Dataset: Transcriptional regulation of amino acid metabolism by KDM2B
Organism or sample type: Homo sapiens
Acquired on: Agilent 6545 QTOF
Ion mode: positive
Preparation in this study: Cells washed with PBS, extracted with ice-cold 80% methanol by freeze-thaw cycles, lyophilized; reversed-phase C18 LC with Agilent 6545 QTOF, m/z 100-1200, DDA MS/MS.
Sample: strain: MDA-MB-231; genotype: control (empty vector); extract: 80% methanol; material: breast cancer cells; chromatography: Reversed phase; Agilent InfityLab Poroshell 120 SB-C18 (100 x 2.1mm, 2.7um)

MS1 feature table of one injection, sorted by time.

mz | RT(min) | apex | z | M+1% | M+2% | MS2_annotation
476.9063 | 1.07 | 5.3e6 | 1 | 20 | - |
544.8922 | 1.07 | 4.8e6 | - | - | - |
612.8795 | 1.07 | 4.4e6 | - | - | - |
680.8664 | 1.07 | 4.0e6 | 1 | 22 | - |
220.9339 | 1.07 | 3.0e6 | - | - | - |
288.9218 | 1.07 | 2.9e6 | - | - | - |
748.8538 | 1.07 | 2.9e6 | - | - | - |
816.8414 | 1.07 | 2.2e6 | - | - | - |
424.8960 | 1.07 | 2.0e6 | - | - | - |
356.9090 | 1.07 | 1.9e6 | - | - | - |
657.8710 | 1.07 | 1.9e6 | - | - | - |
226.9514 | 1.08 | 1.3e8 | 1 | 4 | 1 |
158.9640 | 1.08 | 4.6e7 | 1 | 3 | - |
362.9255 | 1.08 | 3.6e7 | 1 | 6 | 2 |
294.9388 | 1.08 | 3.6e7 | 1 | 4 | - |
430.9133 | 1.08 | 3.4e7 | 1 | 7 | 3 |
498.9011 | 1.08 | 2.3e7 | 1 | 7 | 3 |
566.8888 | 1.08 | 2.3e7 | 1 | 8 | - |
634.8743 | 1.08 | 1.8e7 | 1 | 10 | - |
702.8610 | 1.08 | 1.6e7 | 1 | 10 | 4 |
242.9251 | 1.08 | 1.2e7 | - | - | - |
770.8495 | 1.08 | 1.0e7 | 1 | 12 | - |
838.8367 | 1.08 | 6.6e6 | - | - | - |
600.8803 | 1.08 | 5.3e6 | 1 | 6 | - |
378.8996 | 1.08 | 4.3e6 | - | - | - |
310.9123 | 1.08 | 4.1e6 | - | - | - |
446.8866 | 1.08 | 3.7e6 | - | - | - |
906.8248 | 1.08 | 3.1e6 | - | - | - |
514.8749 | 1.08 | 2.8e6 | - | - | - |
582.8624 | 1.08 | 2.3e6 | - | - | - |
574.8742 | 1.08 | 1.7e6 | - | - | - |
146.1649 | 1.09 | 2.7e8 | 1 | 8 | - | C7H20N3+
90.9770 | 1.09 | 7.7e7 | 1 | 1 | - |
300.9045 | 1.09 | 2.1e7 | - | - | - |
112.1121 | 1.09 | 7.3e6 | 1 | 8 | - | C7H14N+
365.2757 | 1.09 | 2.5e6 | 1 | 16 | - |
174.9377 | 1.09 | 2.2e6 | - | - | - |
168.1469 | 1.09 | 1.6e6 | - | - | - |
129.1386 | 1.11 | 2.3e7 | 1 | 7 | - | C7H17N2+
232.9167 | 1.11 | 1.7e7 | - | - | - |
